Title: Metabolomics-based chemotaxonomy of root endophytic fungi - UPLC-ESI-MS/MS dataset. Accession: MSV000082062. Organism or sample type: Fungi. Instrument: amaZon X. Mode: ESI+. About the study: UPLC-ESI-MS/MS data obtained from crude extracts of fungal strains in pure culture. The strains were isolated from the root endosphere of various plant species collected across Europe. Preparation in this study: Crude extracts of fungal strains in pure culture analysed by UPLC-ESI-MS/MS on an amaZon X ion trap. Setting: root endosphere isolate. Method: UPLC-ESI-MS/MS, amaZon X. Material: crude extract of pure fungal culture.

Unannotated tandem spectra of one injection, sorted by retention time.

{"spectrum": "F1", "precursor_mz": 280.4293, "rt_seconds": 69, "Mz": [148.018, 149.101, 153.061, 180.008, 181.010, 182.064], "rel_int": [6, 5, 15, 100, 4, 10]}

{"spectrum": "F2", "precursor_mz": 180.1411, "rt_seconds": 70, "Mz": [108.928, 123.072, 128.990, 134.116, 137.959, 141.881, 145.053, 148.897, 155.147, 158.933, 159.184, 159.895, 160.896, 161.095, 162.017], "rel_int": [17, 24, 14, 23, 8, 10, 22, 12, 19, 15, 15, 100, 15, 7, 47]}

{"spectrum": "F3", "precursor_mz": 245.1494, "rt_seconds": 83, "Mz": [120.096, 123.131, 133.056, 136.009, 147.146, 153.079, 156.178, 163.959, 165.084, 172.959, 178.991, 183.054, 183.985, 186.023, 197.033, 198.859, 200.050, 200.948, 207.014, 209.111, 214.928, 215.156, 216.053, 217.028, 225.086, 226.178, 226.966, 228.115], "rel_int": [100, 21, 6, 8, 15, 13, 6, 6, 15, 8, 6, 8, 7, 6, 14, 8, 10, 6, 36, 10, 5, 14, 9, 95, 27, 7, 15, 6]}

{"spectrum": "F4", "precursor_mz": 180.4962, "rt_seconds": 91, "Mz": [117.053, 119.996, 122.957, 138.012, 148.000, 150.051, 152.942, 158.897, 160.983, 178.928], "rel_int": [25, 65, 11, 19, 26, 9, 36, 17, 100, 24]}

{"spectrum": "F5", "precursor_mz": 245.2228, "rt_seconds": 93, "Mz": [107.054, 120.088, 131.041, 135.065, 145.143, 152.990, 161.109, 163.178, 169.010, 172.053, 179.049, 182.990, 184.852, 186.171, 187.093, 197.087, 198.022, 200.143, 200.866, 206.971, 208.115, 209.010, 215.148, 217.068, 225.072, 225.922, 226.162, 227.034], "rel_int": [11, 95, 11, 14, 15, 10, 9, 6, 8, 9, 5, 11, 5, 8, 9, 19, 9, 10, 5, 11, 10, 10, 28, 100, 27, 6, 14, 6]}

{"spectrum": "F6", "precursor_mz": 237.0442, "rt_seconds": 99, "Mz": [131.060, 159.015, 160.068, 165.039, 173.067, 176.148, 177.038, 178.040, 188.954, 195.037, 202.032, 206.989, 217.071, 218.065, 219.024], "rel_int": [11, 4, 6, 70, 61, 4, 37, 8, 4, 100, 6, 40, 9, 18, 43]}

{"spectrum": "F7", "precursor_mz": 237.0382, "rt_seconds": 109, "Mz": [117.116, 120.898, 139.955, 157.178, 158.971, 165.050, 173.034, 175.046, 176.178, 177.002, 177.834, 179.209, 181.804, 189.084, 195.018, 201.022, 202.046, 204.116, 205.084, 207.008, 210.865, 215.875, 217.086, 218.090, 219.057, 220.271, 221.084], "rel_int": [7, 9, 10, 7, 24, 100, 46, 62, 12, 47, 18, 6, 8, 25, 84, 7, 8, 11, 10, 81, 14, 12, 42, 41, 68, 7, 9]}

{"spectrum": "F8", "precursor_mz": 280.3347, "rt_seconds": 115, "Mz": [148.084, 153.011, 180.022, 182.036, 248.057, 249.105, 262.125], "rel_int": [5, 11, 100, 11, 5, 5, 4]}

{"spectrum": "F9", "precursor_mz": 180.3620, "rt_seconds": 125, "Mz": [120.016, 123.052, 147.930, 150.021, 151.143, 153.112, 158.960, 159.897, 160.958, 161.902, 162.935, 163.088, 164.990, 167.959, 169.022], "rel_int": [94, 13, 21, 14, 12, 100, 17, 14, 63, 16, 31, 19, 22, 48, 49]}

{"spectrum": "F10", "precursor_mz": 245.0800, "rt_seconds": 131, "Mz": [120.089, 137.180, 145.027, 154.053, 171.104, 172.013, 172.990, 183.118, 183.966, 186.223, 187.117, 188.006, 189.865, 197.046, 200.053, 201.053, 206.978, 212.040, 215.045, 217.112, 224.925, 225.162, 225.741, 226.025, 227.061, 228.122, 231.803, 242.833], "rel_int": [100, 27, 12, 9, 13, 19, 9, 19, 17, 21, 13, 12, 12, 19, 12, 17, 9, 16, 40, 95, 37, 20, 13, 12, 32, 18, 11, 8]}

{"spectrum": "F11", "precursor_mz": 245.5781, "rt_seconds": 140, "Mz": [120.095, 130.959, 157.090, 161.174, 170.834, 181.178, 183.959, 195.866, 199.053, 200.959, 209.156, 210.022, 217.086, 227.099, 227.996, 243.945], "rel_int": [100, 6, 5, 19, 5, 5, 5, 5, 6, 7, 7, 8, 82, 22, 18, 8]}

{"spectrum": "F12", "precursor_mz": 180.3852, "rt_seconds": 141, "Mz": [120.007, 132.053, 133.060, 140.928, 153.004, 156.084, 158.928, 159.864, 160.055, 161.004, 163.926, 164.898], "rel_int": [36, 7, 33, 12, 100, 14, 53, 9, 51, 40, 13, 28]}
